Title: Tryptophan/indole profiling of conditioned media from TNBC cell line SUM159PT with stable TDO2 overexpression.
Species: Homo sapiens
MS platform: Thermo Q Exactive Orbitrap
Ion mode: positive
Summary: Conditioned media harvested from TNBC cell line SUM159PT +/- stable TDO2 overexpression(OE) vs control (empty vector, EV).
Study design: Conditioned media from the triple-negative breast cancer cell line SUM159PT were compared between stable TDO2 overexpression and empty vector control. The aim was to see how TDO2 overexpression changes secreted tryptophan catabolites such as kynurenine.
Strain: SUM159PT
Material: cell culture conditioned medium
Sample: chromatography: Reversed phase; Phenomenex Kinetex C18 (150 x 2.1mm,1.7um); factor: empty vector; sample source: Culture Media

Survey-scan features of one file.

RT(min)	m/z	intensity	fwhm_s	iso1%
0.64	105.110	5.8e6	3	3
0.64	365.105	5.4e6	5	13
0.64	138.906	4.4e6	2	-
0.64	277.061	4.4e6	3	6
0.64	477.204	3.7e6	2	18
0.64	140.903	2.9e6	2	-
0.64	377.005	2.7e6	2	8
0.64	398.986	2.7e6	2	8
0.64	198.862	2.6e6	2	-
0.64	196.865	2.6e6	2	-
0.64	169.058	2.1e6	4	-
0.64	258.817	2.1e6	2	-
0.64	96.922	2.1e6	2	-
0.64	191.040	1.9e6	4	6
0.64	499.186	1.9e6	2	24
0.64	120.065	1.8e6	3	-
0.64	456.945	1.4e6	2	9
0.64	521.168	1.2e6	3	24
0.64	413.217	1.1e6	2	-
0.64	434.963	9.8e5	2	-
0.64	552.877	8.6e5	2	-
0.64	436.960	8.4e5	2	-
0.64	200.859	7.9e5	2	-
0.64	574.859	7.6e5	2	-
0.64	176.116	7.1e5	4	-
0.64	104.107	1.0e8	3	0
0.64	256.820	4.5e6	2	-
0.64	130.050	4.4e6	3	-
0.64	148.060	3.9e6	4	6
0.64	254.823	3.6e6	2	-
0.64	314.779	2.1e6	2	-
0.64	372.737	1.5e6	2	-
0.64	312.782	1.3e6	2	-
0.64	76.039	1.2e6	3	-
0.64	316.776	1.2e6	2	-
0.64	374.734	1.1e6	2	-
0.64	430.696	9.6e5	1	-
0.64	432.693	9.3e5	1	-
0.64	370.740	7.4e5	2	-
0.64	403.028	6.8e5	4	-
0.64	134.045	6.2e5	3	-
0.65	318.969	7.1e5	3	-
0.65	214.006	6.8e5	3	-
0.66	83.060	6.4e6	2	-
0.66	98.984	6.1e6	1	-
0.66	148.114	1.6e6	3	5
0.66	192.024	1.1e6	4	-
0.67	162.112	9.2e5	4	7
0.67	423.063	6.9e5	3	12
0.67	98.984	1.3e7	1	-
0.67	142.948	3.5e6	7	-
0.67	114.066	2.3e6	3	4
0.67	323.011	7.7e5	3	8
0.68	74.096	9.6e5	3	-
0.69	116.070	4.1e7	5	6
0.69	98.984	1.5e7	3	-
0.69	83.060	6.4e6	1	-
0.69	132.077	3.8e6	4	4
0.69	70.065	2.0e6	5	3
0.69	140.011	1.7e6	4	-
0.70	146.117	1.1e6	2	6
0.70	203.150	9.6e5	3	7
0.70	317.056	2.0e6	3	9
0.71	83.060	7.4e6	6	-
0.71	76.039	1.4e6	35	-
0.71	84.081	8.6e5	14	6
0.71	354.169	6.1e5	6	13
0.72	83.060	5.6e6	2	-
0.77	170.096	6.8e5	14	-
0.81	102.034	1.6e6	6	-
0.81	98.512	1.5e6	7	-
0.81	110.020	1.4e6	6	-
0.81	139.982	8.0e5	7	-
0.81	94.045	6.6e5	6	-
0.81	172.956	6.2e5	10	-
0.81	192.032	7.6e6	2	6
0.81	146.027	2.5e6	2	4
0.81	72.081	1.6e6	4	-
0.83	72.081	2.3e6	2	-
0.83	99.531	6.6e5	7	-
0.84	229.118	6.1e6	2	10
0.85	150.077	1.1e6	2	-
0.86	167.093	6.1e5	2	-
0.87	160.133	6.7e5	1	-
0.87	136.062	7.7e6	1	5
0.87	192.032	6.7e6	2	6
0.87	146.117	1.1e6	1	-
0.88	118.086	1.1e8	1	0
0.88	72.081	3.0e7	1	4
0.88	119.089	6.0e6	1	2
0.88	146.027	2.5e6	2	9
0.88	102.127	1.9e6	1	-
0.88	173.092	1.8e6	2	-
0.88	84.044	7.5e6	1	-
0.88	133.061	2.4e6	1	-
0.88	115.050	1.5e6	1	-
0.88	148.097	1.2e6	2	-
0.88	283.041	9.6e5	2	-
0.89	130.050	1.5e8	1	6
0.89	137.046	2.4e7	1	5
0.89	192.159	2.3e7	1	8
0.89	150.058	1.8e7	1	-
0.89	153.041	1.1e7	1	6
0.89	103.131	6.2e6	1	-
0.89	169.035	6.1e6	1	-
0.89	259.092	5.9e6	1	10
0.89	204.123	5.4e6	1	10
0.89	148.043	5.1e6	1	-
0.89	133.032	4.8e6	1	-
0.89	308.090	3.5e6	1	-
0.89	297.108	3.3e6	1	-
0.89	231.097	2.5e6	1	-
0.89	215.016	2.3e6	2	7
0.89	189.123	2.3e6	1	8
0.89	152.032	2.1e6	2	-
0.89	176.055	2.0e6	1	-
0.89	210.061	1.6e6	2	-
0.89	241.221	1.6e6	1	-
0.89	217.118	1.4e6	1	-
0.89	280.139	1.3e6	1	-
0.89	204.134	1.3e6	1	-
0.89	246.144	1.3e6	1	14
0.89	158.117	1.2e6	1	-
0.89	260.160	1.2e6	1	12
0.89	318.119	1.1e6	1	-
0.89	206.048	1.0e6	1	-
0.89	247.128	9.3e5	1	-
0.89	219.134	8.3e5	1	-
0.89	166.072	8.3e5	1	-
0.89	175.108	8.0e5	1	-
0.89	187.107	7.3e5	1	-
0.89	174.149	7.1e5	2	-
0.89	162.058	7.0e5	1	-
0.89	152.054	6.8e5	1	8
0.89	102.124	6.6e5	1	-
0.89	171.076	6.4e5	1	-
0.89	134.045	6.4e5	1	-
0.89	212.091	6.3e5	1	-
0.89	170.081	6.2e5	1	-
0.89	256.130	6.2e5	1	-
0.89	182.081	7.7e7	1	10
0.89	136.076	2.2e7	1	8
0.89	165.054	1.8e7	1	8
0.89	123.044	6.4e6	1	6
0.89	147.044	3.7e6	1	9
0.89	119.049	2.7e6	1	10
0.89	315.018	6.7e5	1	10
0.90	205.028	7.2e5	2	-
0.90	198.087	1.2e7	2	8
0.92	110.020	1.3e6	2	-
0.92	205.064	1.2e6	2	-
0.93	86.096	1.4e6	2	-
0.93	170.096	6.7e5	14	-
0.94	175.108	9.6e5	1	-
0.94	132.102	4.5e7	2	7
0.94	90.526	2.0e6	4	-
0.94	102.034	1.7e6	4	-
0.94	219.134	1.2e6	2	8
0.94	174.149	1.0e6	2	9
0.95	86.096	1.1e7	2	8
0.97	147.076	3.4e6	2	4
0.97	129.066	2.8e6	2	4
0.97	169.058	2.3e6	2	4
0.97	90.526	2.0e6	4	-
0.97	263.105	6.3e5	2	-
0.99	132.102	2.4e8	1	7
0.99	86.096	6.4e7	1	0
0.99	87.100	3.6e6	2	2
0.99	81.521	6.7e5	2	-
0.99	133.099	6.7e5	1	-
1.00	83.060	7.6e6	3	-
1.01	84.081	8.6e5	15	-
1.02	181.026	1.3e7	2	5
1.02	83.060	7.0e6	4	-
1.02	226.084	3.8e6	2	7
1.02	203.008	3.6e6	2	5
1.02	198.052	3.6e6	2	5
1.02	241.058	9.0e5	2	-
1.02	222.052	8.7e5	2	8
1.02	383.026	6.1e5	1	-
1.03	98.512	2.3e6	9	-
1.03	102.034	2.0e6	3	-
1.03	218.138	2.0e6	2	9
1.05	86.060	9.5e5	2	-
1.05	146.081	8.7e5	2	-
1.05	168.063	7.3e5	2	-
1.05	249.054	6.9e5	2	9
1.07	173.078	1.1e6	2	-
1.07	354.078	7.2e5	4	12
1.07	83.060	5.4e6	7	-
1.10	90.526	2.3e6	6	-
1.14	170.096	7.1e5	4	-
1.15	98.512	2.5e6	7	-
1.16	83.060	4.3e6	2	-
1.19	102.034	2.9e6	7	-
1.19	83.060	3.9e6	2	-
1.20	217.154	1.1e6	2	9
1.21	170.096	6.6e5	3	-
1.28	84.081	7.9e5	8	-
1.28	102.034	2.7e6	4	-
